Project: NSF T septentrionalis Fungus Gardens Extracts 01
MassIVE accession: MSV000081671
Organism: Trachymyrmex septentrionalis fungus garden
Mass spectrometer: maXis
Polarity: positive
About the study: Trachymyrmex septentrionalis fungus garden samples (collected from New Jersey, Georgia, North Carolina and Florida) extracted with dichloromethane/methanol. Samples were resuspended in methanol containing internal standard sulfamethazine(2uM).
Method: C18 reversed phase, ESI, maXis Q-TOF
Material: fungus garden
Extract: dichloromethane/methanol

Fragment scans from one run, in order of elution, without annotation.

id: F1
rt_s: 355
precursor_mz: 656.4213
x: [217.154,223.070,238.179,239.189,264.194,307.198,326.210,349.238,366.240,376.214,394.233,400.711,402.232,420.251]
h: [23,17,100,17,27,51,14,15,26,19,17,16,16,15]

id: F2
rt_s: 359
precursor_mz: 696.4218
x: [183.080,256.131,305.132,386.051,438.268,443.455,477.256,485.588,595.465,633.829,661.037,668.363,694.409,696.416]
h: [14,17,13,16,13,15,15,14,12,17,12,13,23,100]

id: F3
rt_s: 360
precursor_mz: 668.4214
x: [231.168,235.042,256.129,264.193,265.199,333.219,364.662,365.191,384.234,385.230,392.246,395.324,402.237,512.731]
h: [18,15,25,100,15,34,13,13,18,16,16,14,24,13]

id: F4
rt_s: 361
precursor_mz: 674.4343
x: [231.171,242.210,256.129,270.206,271.207,321.221,339.227,340.237,380.254,390.238,408.251,416.273,426.260,427.264]
h: [29,15,40,100,17,40,19,19,11,22,69,19,37,13]

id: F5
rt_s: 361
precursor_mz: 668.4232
x: [231.167,236.200,264.196,265.197,270.141,331.676,333.216,334.221,402.240,420.247,422.121,519.323,540.739,632.409]
h: [30,34,100,31,22,17,44,26,45,19,16,17,18,15]

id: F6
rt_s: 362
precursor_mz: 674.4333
x: [252.197,270.208,271.208,321.212,339.226,340.226,380.253,390.236,391.243,408.250,416.275,426.262,427.261,461.319]
h: [13,57,29,67,37,18,30,44,31,100,24,31,14,16]

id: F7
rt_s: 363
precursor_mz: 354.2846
x: [195.099,247.137,250.289,270.076,277.228,303.206,305.133,319.167,320.673,321.173,335.682,337.176,345.193,349.183]
h: [37,38,37,39,71,41,42,74,46,61,42,84,100,66]

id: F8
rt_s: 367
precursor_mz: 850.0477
x: [351.658,400.772,444.138,498.071,564.997,566.539,616.168,650.370,653.336,695.978,710.981,731.874,808.004,808.997]
h: [7,4,4,4,4,4,4,11,4,4,4,4,100,19]

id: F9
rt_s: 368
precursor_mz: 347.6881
x: [224.746,225.061,233.115,247.213,260.145,265.243,274.141,279.242,297.673,314.197,325.183,331.253,339.188,347.685]
h: [54,46,54,44,46,39,50,52,77,53,41,42,100,76]

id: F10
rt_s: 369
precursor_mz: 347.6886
x: [236.135,239.120,247.207,254.127,269.147,298.170,310.866,321.182,325.197,330.320,331.213,335.197,338.682,347.690]
h: [22,25,46,22,30,40,23,29,29,23,23,24,32,100]

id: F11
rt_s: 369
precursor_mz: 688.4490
x: [231.172,256.129,256.226,266.210,284.222,285.224,335.232,336.235,353.244,404.253,422.263,423.265,440.277,441.275]
h: [35,24,29,19,100,29,48,14,51,32,50,17,37,12]

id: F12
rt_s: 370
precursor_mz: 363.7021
x: [190.066,241.197,247.137,251.127,254.098,258.125,279.239,285.162,302.187,323.199,337.183,341.687,351.166,354.702]
h: [66,46,52,63,43,54,53,46,43,59,44,87,49,100]

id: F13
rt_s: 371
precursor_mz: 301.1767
x: [192.923,194.126,211.152,212.149,212.907,242.282,244.160,275.106,282.314,283.312,287.017,299.218,299.312,301.178]
h: [10,9,7,16,8,9,11,8,100,28,6,8,8,12]

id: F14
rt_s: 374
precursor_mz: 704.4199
x: [197.133,264.202,292.062,352.164,435.680,478.246,545.323,573.318,591.337,592.340,593.335,643.316,648.352,704.419]
h: [2,2,2,3,3,3,3,5,14,5,3,2,2,100]

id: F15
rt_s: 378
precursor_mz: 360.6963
x: [205.121,243.925,290.173,302.068,303.037,304.155,308.119,324.197,325.159,326.199,327.142,336.686,338.151,342.691]
h: [39,58,37,45,43,100,40,53,43,46,42,69,36,41]

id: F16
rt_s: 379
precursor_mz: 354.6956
x: [260.144,265.229,269.146,270.156,274.163,276.152,279.247,298.174,321.181,331.692,339.194,340.200,345.687,354.699]
h: [18,24,26,16,17,23,23,18,25,23,42,20,25,100]

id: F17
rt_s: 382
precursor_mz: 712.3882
x: [187.113,469.157,553.288,576.300,599.304,600.305,620.340,648.352,660.364,678.384,694.370,708.403,710.412,712.387]
h: [6,7,7,8,17,11,14,7,11,9,7,13,6,100]

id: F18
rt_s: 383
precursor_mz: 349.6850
x: [219.120,225.058,232.149,238.142,247.145,277.127,290.167,300.183,311.168,311.679,325.668,331.672,340.678,341.184]
h: [22,30,27,29,39,28,25,23,25,23,31,41,100,24]

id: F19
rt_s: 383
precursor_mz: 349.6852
x: [237.200,279.159,284.147,293.151,309.667,316.150,316.659,325.188,329.117,330.101,340.677,341.178,341.684,342.176]
h: [55,42,51,32,40,36,45,44,34,32,100,95,42,32]

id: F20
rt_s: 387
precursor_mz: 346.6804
x: [232.018,238.187,241.079,255.103,259.137,294.173,307.666,309.669,317.159,331.676,337.178,337.214,338.176,346.680]
h: [22,21,19,20,29,19,19,19,19,26,100,24,24,20]

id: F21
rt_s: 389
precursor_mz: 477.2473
x: [249.199,289.114,299.976,302.792,313.272,324.909,353.271,394.110,397.183,429.086,429.131,433.228,457.338,477.247]
h: [7,6,7,9,12,8,11,6,70,6,9,27,6,100]

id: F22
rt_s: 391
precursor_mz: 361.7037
x: [211.199,227.176,296.185,299.686,300.226,300.683,303.213,304.666,305.157,321.181,339.201,347.700,359.236,361.699]
h: [40,43,47,57,55,47,41,52,50,79,100,38,51,96]

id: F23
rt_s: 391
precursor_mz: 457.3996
x: [193.117,282.279,300.298,313.283,335.323,375.158,380.320,381.311,398.323,399.338,401.030,436.213,437.994,457.401]
h: [7,14,9,7,7,9,19,12,71,10,7,9,9,100]

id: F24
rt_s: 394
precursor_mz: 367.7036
x: [258.158,273.152,278.147,287.126,291.246,301.671,310.670,343.685,343.711,345.199,347.199,352.697,361.220,367.707]
h: [19,49,28,25,35,30,79,22,19,24,73,23,25,100]

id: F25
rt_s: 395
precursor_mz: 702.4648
x: [201.121,256.130,256.226,270.144,282.206,284.220,298.241,300.216,349.247,367.260,373.218,424.224,454.310,561.495]
h: [35,38,31,37,37,100,47,38,30,47,37,40,33,36]

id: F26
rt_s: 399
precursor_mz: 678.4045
x: [227.211,441.235,452.242,511.698,565.320,566.325,567.329,616.365,634.374,635.383,660.393,661.390,664.363,678.403]
h: [2,2,3,1,19,6,1,2,2,2,2,3,2,100]

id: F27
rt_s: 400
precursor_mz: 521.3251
x: [179.037,207.044,239.236,248.057,256.263,257.265,283.100,284.239,298.276,371.262,388.280,398.267,427.258,428.264]
h: [10,5,13,5,100,13,4,3,9,6,3,3,5,3]

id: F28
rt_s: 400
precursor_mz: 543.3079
x: [175.020,259.161,331.176,413.203,435.297,436.262,438.275,439.270,456.279,457.274,463.284,506.998,526.315,543.311]
h: [9,9,8,7,14,7,19,8,40,22,14,8,13,100]

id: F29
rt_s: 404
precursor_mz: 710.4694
x: [201.123,245.186,260.160,270.145,292.226,293.228,361.245,374.713,379.261,412.265,430.271,431.273,448.281,707.444]
h: [7,13,7,25,100,19,34,7,19,7,23,7,18,7]

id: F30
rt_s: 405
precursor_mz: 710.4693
x: [245.188,260.161,275.176,292.228,293.227,361.250,362.253,365.135,378.211,430.266,448.278,634.336,652.359,707.435]
h: [12,11,9,100,22,45,9,46,8,18,16,9,11,18]

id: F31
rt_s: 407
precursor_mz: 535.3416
x: [171.078,179.036,204.033,221.060,239.235,256.262,257.269,285.246,298.274,301.065,388.290,398.269,409.306,427.310]
h: [18,9,9,5,8,100,23,5,8,5,6,7,7,7]

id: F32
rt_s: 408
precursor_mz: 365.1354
x: [243.058,243.105,244.104,247.066,251.070,251.279,265.251,279.072,282.280,294.174,313.216,342.136,351.349,365.137]
h: [8,13,9,10,8,8,10,7,9,8,8,8,7,100]

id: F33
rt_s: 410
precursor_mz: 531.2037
x: [267.089,285.100,286.103,303.112,324.229,386.194,413.146,414.156,451.330,452.336,495.225,496.233,497.227,531.203]
h: [6,17,3,8,5,3,21,2,7,3,73,9,3,100]

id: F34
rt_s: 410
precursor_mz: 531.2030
x: [249.149,267.090,285.100,303.113,385.185,395.139,413.149,414.148,431.153,451.330,495.226,496.229,497.229,531.202]
h: [3,17,23,14,5,7,31,7,3,23,96,15,6,100]

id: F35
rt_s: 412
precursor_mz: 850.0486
x: [368.171,414.190,417.164,426.286,445.114,483.844,514.265,675.983,754.834,757.047,766.239,799.759,808.001,809.006]
h: [5,5,6,4,4,5,4,4,5,5,4,5,100,25]

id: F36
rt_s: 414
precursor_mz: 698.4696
x: [187.108,231.170,256.127,294.242,295.245,318.198,363.264,364.268,381.275,422.296,432.284,433.295,450.296,451.298]
h: [5,10,19,100,20,6,40,11,13,5,22,5,14,6]

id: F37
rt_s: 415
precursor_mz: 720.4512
x: [294.240,470.265,508.296,561.359,589.355,607.367,608.367,609.368,690.440,702.441,703.445,704.428,706.416,720.451]
h: [1,1,3,2,2,19,5,1,1,2,2,1,1,100]

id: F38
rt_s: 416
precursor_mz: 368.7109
x: [173.142,202.120,217.116,257.168,265.150,266.177,277.209,296.674,304.162,311.674,331.665,359.717,360.700,368.707]
h: [60,74,47,53,49,46,52,69,55,87,48,47,49,100]

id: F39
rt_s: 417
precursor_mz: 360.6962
x: [202.112,266.144,281.147,304.147,304.173,305.138,306.126,319.149,337.171,350.676,351.195,351.701,359.194,360.692]
h: [15,21,21,19,19,23,16,23,42,17,18,16,20,100]

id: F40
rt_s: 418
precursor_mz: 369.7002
x: [251.125,253.940,264.113,266.141,276.078,281.163,288.229,298.168,303.797,313.681,338.200,345.708,346.183,360.697]
h: [20,18,18,44,23,25,30,23,20,22,19,27,19,100]

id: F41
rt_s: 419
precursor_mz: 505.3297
x: [176.015,176.043,179.035,191.047,239.237,256.263,257.264,275.152,282.278,284.238,308.258,351.295,399.277,503.346]
h: [3,3,7,5,10,100,20,5,3,9,7,4,5,4]

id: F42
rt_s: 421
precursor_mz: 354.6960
x: [213.053,240.226,245.142,258.083,268.164,279.083,284.157,307.151,321.193,325.111,331.694,339.194,339.691,351.191]
h: [52,42,42,43,43,49,54,62,53,42,54,62,100,42]

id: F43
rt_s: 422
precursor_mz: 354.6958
x: [173.093,196.013,226.116,240.192,260.147,266.797,283.164,298.067,304.097,318.175,323.143,339.194,340.198,354.697]
h: [44,44,41,59,100,41,45,51,41,56,43,92,58,74]

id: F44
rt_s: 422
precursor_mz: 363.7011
x: [228.114,240.199,252.115,269.143,275.810,279.173,297.794,331.690,339.195,342.217,354.699,355.202,355.697,356.191]
h: [25,28,22,24,20,23,23,30,46,28,100,22,37,20]

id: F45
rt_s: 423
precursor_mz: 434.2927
x: [179.038,180.038,196.062,196.096,228.062,264.269,280.260,313.268,326.266,327.271,330.241,358.240,359.240,393.217]
h: [78,15,24,6,6,7,11,19,100,19,7,16,9,6]

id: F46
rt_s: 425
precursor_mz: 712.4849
x: [173.126,194.090,201.122,245.185,270.143,294.243,295.247,363.263,364.261,381.274,382.274,432.286,450.296,451.297]
h: [10,6,11,15,14,100,16,46,9,10,5,25,21,8]

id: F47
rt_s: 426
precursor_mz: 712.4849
x: [173.140,211.207,222.089,245.183,270.144,294.244,295.242,353.186,363.266,381.277,422.296,432.288,450.291,451.317]
h: [5,5,6,9,10,100,13,5,30,9,6,18,13,7]

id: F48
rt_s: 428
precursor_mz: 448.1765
x: [180.070,186.034,209.098,336.770,377.132,384.210,390.857,393.112,404.186,405.196,406.192,435.115,445.352,448.173]
h: [5,7,4,5,6,6,5,4,100,18,6,5,4,27]

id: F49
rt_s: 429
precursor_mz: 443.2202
x: [210.057,211.056,222.125,228.067,233.042,236.126,265.128,272.058,273.061,295.182,331.125,358.669,382.199,395.136]
h: [13,17,14,15,14,14,12,100,19,14,14,11,15,15]

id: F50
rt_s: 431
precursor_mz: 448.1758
x: [182.033,210.057,213.128,273.107,345.185,358.187,362.065,362.166,373.162,385.100,395.851,404.187,405.188,448.174]
h: [2,3,2,2,3,3,4,3,3,2,3,61,6,100]

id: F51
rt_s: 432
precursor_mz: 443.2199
x: [208.132,210.059,211.058,228.067,229.071,243.061,254.176,272.059,273.061,315.985,357.170,358.213,382.200,399.234]
h: [11,51,8,22,10,7,16,100,9,7,13,8,84,10]

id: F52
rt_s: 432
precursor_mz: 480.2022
x: [173.134,210.059,218.043,228.068,232.040,313.183,357.178,375.177,382.203,383.201,404.188,405.188,406.190,480.204]
h: [6,11,9,15,8,5,16,7,25,5,100,24,7,18]

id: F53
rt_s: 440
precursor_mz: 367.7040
x: [240.268,249.078,259.140,275.915,281.180,310.681,311.262,316.164,321.195,324.361,345.056,347.211,348.217,361.219]
h: [59,66,100,79,69,77,66,59,66,52,52,66,49,52]

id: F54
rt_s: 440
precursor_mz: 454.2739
x: [180.113,184.048,228.072,238.092,239.143,240.143,281.154,283.928,301.107,344.151,362.673,393.193,394.191,423.219]
h: [5,5,5,5,100,23,10,5,6,6,5,5,5,5]

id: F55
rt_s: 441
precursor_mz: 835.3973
x: [263.239,300.095,312.151,337.261,381.204,568.083,575.498,576.506,577.504,601.275,626.871,718.440,808.021,835.397]
h: [4,2,2,2,2,2,9,5,2,2,3,5,2,100]

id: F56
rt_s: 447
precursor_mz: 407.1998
x: [191.146,199.105,225.093,226.098,234.117,237.071,244.169,251.105,264.240,303.135,307.079,329.164,330.012,407.201]
h: [40,21,31,13,20,18,15,100,15,41,15,56,15,22]

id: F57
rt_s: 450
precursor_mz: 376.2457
x: [204.098,214.051,243.127,264.118,265.124,291.687,305.267,316.225,317.142,322.204,346.274,356.243,365.210,376.248]
h: [21,16,13,28,16,13,14,26,19,21,14,18,24,100]

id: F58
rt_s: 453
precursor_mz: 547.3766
x: [234.151,252.153,256.262,257.263,298.266,308.259,330.146,348.189,370.279,376.168,388.289,436.191,437.208,488.299]
h: [25,12,100,18,14,12,12,11,12,13,13,9,12,62]

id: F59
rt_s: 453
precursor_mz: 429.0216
x: [167.994,234.039,236.034,262.036,262.086,263.038,264.030,341.171,359.192]
h: [16,9,3,100,2,11,6,2,2]

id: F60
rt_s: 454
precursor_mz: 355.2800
x: [206.194,209.149,236.999,257.154,286.184,300.053,302.051,305.087,315.102,324.331,335.153,338.346,353.360,355.281]
h: [17,5,10,4,9,19,11,11,9,6,9,6,9,100]

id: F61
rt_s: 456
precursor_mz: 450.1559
x: [178.088,225.123,226.897,227.106,260.018,261.023,284.175,316.082,317.088,318.090,342.181,356.107,394.094,450.160]
h: [12,22,15,16,28,13,15,72,18,13,16,30,100,95]

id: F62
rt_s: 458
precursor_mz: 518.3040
x: [188.143,228.111,287.136,301.095,310.178,311.178,316.679,323.189,345.201,389.303,391.208,414.245,415.246,437.249]
h: [100,16,11,11,66,12,15,14,11,13,16,88,17,14]

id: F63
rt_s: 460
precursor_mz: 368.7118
x: [231.055,238.222,265.176,269.232,274.162,284.300,285.192,302.669,313.181,321.159,351.200,360.209,366.244,368.714]
h: [7,7,8,6,6,8,7,6,7,6,7,10,100,13]

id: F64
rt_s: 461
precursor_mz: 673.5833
x: [222.130,231.166,233.159,287.148,297.279,309.276,339.137,348.288,348.332,349.291,350.288,353.217,383.226,522.308]
h: [7,6,6,6,8,12,5,100,7,22,6,6,6,5]

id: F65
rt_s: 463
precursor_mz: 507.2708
x: [213.096,216.145,258.153,259.001,260.009,279.067,336.178,336.205,350.278,359.181,395.030,425.988,426.979,507.274]
h: [4,5,4,9,6,4,4,5,4,13,5,14,5,100]

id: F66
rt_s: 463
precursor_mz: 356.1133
x: [167.994,175.115,189.128,191.139,207.086,239.035,266.062,267.065,297.119,300.049,301.053,322.124,323.124,356.113]
h: [8,13,13,9,12,7,26,8,12,46,10,26,9,100]

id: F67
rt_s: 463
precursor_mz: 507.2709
x: [204.100,232.002,259.001,299.039,328.261,373.250,393.073,426.003,433.940,439.170,466.332,468.183,473.276,507.271]
h: [7,8,9,8,6,8,9,9,8,6,12,6,9,100]

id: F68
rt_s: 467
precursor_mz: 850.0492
x: [175.046,263.237,313.221,335.163,407.134,417.155,563.978,566.268,575.502,576.504,583.331,589.526,808.006,809.011]
h: [5,6,6,5,6,6,7,6,6,9,7,6,100,12]

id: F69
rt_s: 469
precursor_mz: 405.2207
x: [192.145,197.032,211.105,221.091,249.126,250.138,255.138,269.114,284.127,312.151,327.176,328.175,329.188,336.192]
h: [6,7,5,11,100,17,6,6,5,6,88,21,6,5]

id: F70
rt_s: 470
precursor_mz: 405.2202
x: [191.176,209.101,219.145,221.094,231.056,249.128,250.127,282.308,294.941,295.205,317.176,327.173,328.180,378.114]
h: [6,6,7,12,6,58,16,6,6,7,6,100,17,6]

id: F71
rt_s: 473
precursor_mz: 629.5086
x: [174.076,236.237,281.173,281.252,311.288,324.267,338.138,359.290,403.345,551.476,569.486,570.490,571.492,629.507]
h: [5,4,4,10,5,5,4,16,5,6,100,37,10,48]

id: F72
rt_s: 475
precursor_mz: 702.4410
x: [184.072,211.133,212.134,229.143,230.148,329.227,339.179,357.191,421.257,439.265,457.280,458.285,561.487,562.482]
h: [31,100,9,84,12,9,32,15,10,43,22,10,37,10]

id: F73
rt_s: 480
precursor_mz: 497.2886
x: [217.192,267.220,278.227,289.974,293.103,309.052,323.808,333.996,337.199,348.047,409.310,421.165,495.298,497.286]
h: [11,10,9,9,12,9,10,9,10,13,9,9,8,100]

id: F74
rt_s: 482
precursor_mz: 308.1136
x: [166.982,167.993,168.018,168.995,169.990,177.160,193.094,194.007,246.133,260.241,274.130,278.104,280.150,308.112]
h: [8,38,9,7,4,5,6,6,6,6,5,6,5,100]

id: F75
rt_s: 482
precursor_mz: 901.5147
x: [173.083,211.132,217.107,229.142,255.161,345.158,383.207,401.216,402.222,445.240,483.299,573.291,801.411,901.508]
h: [29,70,21,39,64,19,19,100,29,45,20,27,18,55]

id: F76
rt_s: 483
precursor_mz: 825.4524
x: [211.133,229.141,230.147,269.091,335.137,347.245,351.163,353.150,357.186,361.115,439.269,457.286,479.218,576.525]
h: [100,66,42,34,19,21,35,25,20,20,66,55,54,18]

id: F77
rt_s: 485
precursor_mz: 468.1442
x: [253.194,286.035,287.141,288.144,311.291,312.050,364.081,364.392,365.086,366.087,368.350,369.353,390.098,468.143]
h: [11,8,14,8,9,7,100,7,19,8,23,9,10,78]

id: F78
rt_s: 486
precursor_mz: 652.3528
x: [225.124,268.111,283.259,319.139,331.146,346.163,350.185,351.186,423.206,434.208,435.216,466.213,548.292,549.292]
h: [49,35,26,20,48,20,100,38,29,63,24,72,80,48]

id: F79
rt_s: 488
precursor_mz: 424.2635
x: [184.036,223.116,225.124,251.143,252.143,301.157,302.160,329.188,332.006,332.197,366.214,389.210,391.203,397.227]
h: [7,36,6,100,15,24,13,6,6,8,7,9,6,15]

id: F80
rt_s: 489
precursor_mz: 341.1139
x: [174.127,175.137,206.104,226.054,227.058,259.036,260.036,261.033,265.083,341.113]
h: [2,4,3,17,3,100,13,7,4,3]

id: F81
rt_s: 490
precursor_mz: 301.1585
x: [178.073,179.084,180.095,181.063,190.079,194.075,195.082,195.115,205.099,208.086,209.094,223.111,224.116,301.160]
h: [4,5,7,9,3,6,12,7,5,9,3,100,20,17]

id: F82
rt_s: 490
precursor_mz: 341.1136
x: [175.133,206.098,215.063,219.118,225.130,226.052,227.060,228.042,259.037,259.138,260.041,261.040,266.154,339.350]
h: [5,6,7,7,4,39,5,4,100,7,24,8,4,7]

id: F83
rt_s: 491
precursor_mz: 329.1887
x: [178.077,181.103,189.067,209.094,214.137,217.172,223.147,233.133,237.126,246.142,251.145,252.152,253.154,310.350]
h: [10,10,8,10,6,8,10,7,14,12,100,13,11,7]

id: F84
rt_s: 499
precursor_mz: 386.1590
x: [187.156,194.987,196.025,196.169,246.004,260.020,261.022,262.025,268.105,289.990,295.976,342.273,377.953,386.160]
h: [13,12,17,15,10,80,22,12,12,10,11,8,16,100]

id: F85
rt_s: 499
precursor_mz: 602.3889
x: [210.135,211.130,239.144,240.146,319.251,331.171,357.188,375.218,413.217,414.219,431.226,502.318,585.358,586.378]
h: [12,13,100,20,13,14,13,13,67,14,20,11,25,13]

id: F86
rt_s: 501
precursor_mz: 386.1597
x: [168.993,251.132,260.022,261.029,262.017,268.067,299.159,300.044,310.341,312.285,325.194,343.231,384.338,386.160]
h: [6,12,75,8,9,8,4,8,8,10,6,8,10,100]

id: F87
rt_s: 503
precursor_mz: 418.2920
x: [178.078,179.043,196.055,215.071,245.115,283.261,307.175,316.082,353.177,355.233,364.079,365.087,388.245,418.291]
h: [10,11,9,12,9,9,28,27,12,12,25,11,9,100]

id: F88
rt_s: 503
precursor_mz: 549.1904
x: [167.996,175.033,175.089,224.019,227.018,228.068,229.070,229.130,295.119,313.115,322.018,377.044,395.056,396.051]
h: [18,13,11,27,12,60,16,11,11,12,18,65,100,28]

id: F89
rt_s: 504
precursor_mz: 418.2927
x: [170.990,215.039,231.989,260.017,263.050,304.150,306.169,314.194,321.225,351.248,360.239,364.076,371.159,418.292]
h: [9,9,11,11,10,16,18,9,8,8,8,10,9,100]

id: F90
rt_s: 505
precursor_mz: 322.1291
x: [166.985,167.994,168.995,169.989,256.213,259.153,306.102,310.346,322.130]
h: [8,79,8,13,6,7,6,7,100]

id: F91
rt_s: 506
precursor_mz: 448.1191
x: [166.984,198.859,199.966,201.959,215.177,252.227,262.936,279.931,280.937,281.928,283.950,307.114,387.270,402.317]
h: [6,7,39,8,9,5,8,100,37,6,9,8,9,5]
